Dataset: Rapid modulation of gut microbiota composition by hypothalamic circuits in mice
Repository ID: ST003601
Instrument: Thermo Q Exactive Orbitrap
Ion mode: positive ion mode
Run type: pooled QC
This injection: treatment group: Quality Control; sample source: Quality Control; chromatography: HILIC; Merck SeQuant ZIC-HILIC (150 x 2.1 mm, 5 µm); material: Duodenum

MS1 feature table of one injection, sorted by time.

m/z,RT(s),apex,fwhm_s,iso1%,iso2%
182.9852,174,6.5e4,108,-,-
164.1071,174,3.1e4,20,-,-
72.0445,174,2.8e4,62,-,-
109.0761,174,2.6e4,46,-,-
156.0768,177,1.1e6,16,21,-
371.1922,177,1.7e5,13,-,-
264.0536,177,1.1e5,10,-,-
528.3170,177,5.4e4,13,-,-
97.0635,177,2.5e4,36,-,-
83.0741,177,2.4e4,33,-,-
210.1488,180,5.1e5,13,-,-
233.1131,180,4.3e5,13,-,-
215.1027,180,2.6e5,16,-,-
272.1603,180,2.5e5,16,-,-
317.1892,180,2.4e5,23,-,-
120.0655,180,2.0e5,33,-,-
343.1973,180,1.5e5,26,-,-
416.2276,180,1.1e5,42,-,-
147.0764,180,9.5e4,23,-,-
108.0808,180,8.4e4,23,-,-
243.1337,180,5.5e4,23,-,-
198.0761,180,5.0e4,20,-,-
126.0550,183,1.5e5,16,-,-
375.1296,183,1.0e5,16,-,-
138.0662,183,7.3e4,16,-,-
95.0635,183,4.9e4,20,-,-
448.2180,183,4.1e4,16,-,-
112.0870,183,2.9e4,199,-,-
514.2833,187,1.0e6,20,28,-
496.2724,187,9.3e5,23,29,-
360.3621,187,9.0e5,13,-,-
286.1759,187,1.2e5,32,-,-
330.2997,187,4.3e4,16,-,-
138.0492,187,3.9e4,56,-,-
132.8257,187,2.6e4,13,-,-
144.0807,187,2.4e4,26,-,-
83.0628,190,8.7e5,46,-,-
102.0914,190,7.3e5,23,-,-
83.0630,190,6.6e5,16,-,-
76.0737,190,6.5e5,13,-,-
91.0514,190,5.6e5,13,-,-
134.0956,190,4.6e5,13,-,-
496.3090,190,3.0e5,23,42,-
83.0811,190,2.3e5,42,-,-
83.0663,190,1.4e5,13,-,-
534.3091,190,1.4e5,16,-,-
71.0605,190,3.9e4,271,-,-
131.0816,190,3.7e4,29,-,-
290.2844,193,2.9e5,16,-,-
83.0404,193,2.2e5,45,-,-
181.0720,193,4.0e4,65,-,-
375.1869,196,4.1e5,16,-,-
529.2940,196,2.5e5,16,32,-
371.2285,196,2.4e5,36,20,-
240.1956,196,2.2e5,13,-,-
314.1804,196,1.3e5,10,-,-
180.0879,196,7.6e4,16,-,-
157.0972,196,7.4e4,65,-,-
288.1548,196,5.6e4,29,-,-
409.3136,196,4.0e4,75,-,-
515.3149,200,1.2e6,13,28,-
170.1175,200,9.5e5,29,20,-
72.0808,200,7.3e5,68,-,-
122.0690,200,6.7e5,19,-,-
304.1502,200,3.3e5,16,-,-
152.0706,200,2.5e5,13,-,-
300.1914,200,2.3e5,19,-,-
240.0686,200,2.1e5,13,-,-
560.3363,200,1.9e5,13,-,-
184.0604,200,1.7e5,23,-,-
480.2774,200,1.6e5,16,-,-
286.1396,200,8.6e4,19,-,-
212.1391,200,7.3e4,23,-,-
517.2921,200,5.8e4,19,-,-
400.3207,200,5.0e4,39,-,-
199.1805,200,3.7e4,167,-,-
61.0279,203,4.0e5,23,-,-
698.3532,203,1.1e5,26,-,-
242.1385,203,6.9e4,13,-,-
130.0611,203,6.8e4,29,-,-
252.1591,203,5.2e4,23,-,-
224.0835,206,1.2e6,10,-,-
320.1271,206,6.5e5,13,-,-
298.3464,206,4.6e5,13,-,-
139.0499,206,4.1e5,13,-,-
226.0806,206,3.6e5,10,-,-
357.2128,206,2.3e5,16,-,-
207.0570,206,1.5e5,13,-,-
714.5059,206,1.5e5,26,62,-
303.1724,206,1.4e5,19,-,-
742.5371,206,1.3e5,36,69,-
442.3675,206,1.2e5,16,-,-
81.0424,206,1.2e5,91,-,-
401.2027,206,1.0e5,13,-,-
397.2442,206,8.7e4,23,-,-
208.0639,206,8.2e4,13,-,-
166.0417,206,7.9e4,13,-,-
227.1024,206,6.6e4,46,-,-
361.1532,206,5.0e4,13,-,-
132.0768,206,2.9e4,62,-,-
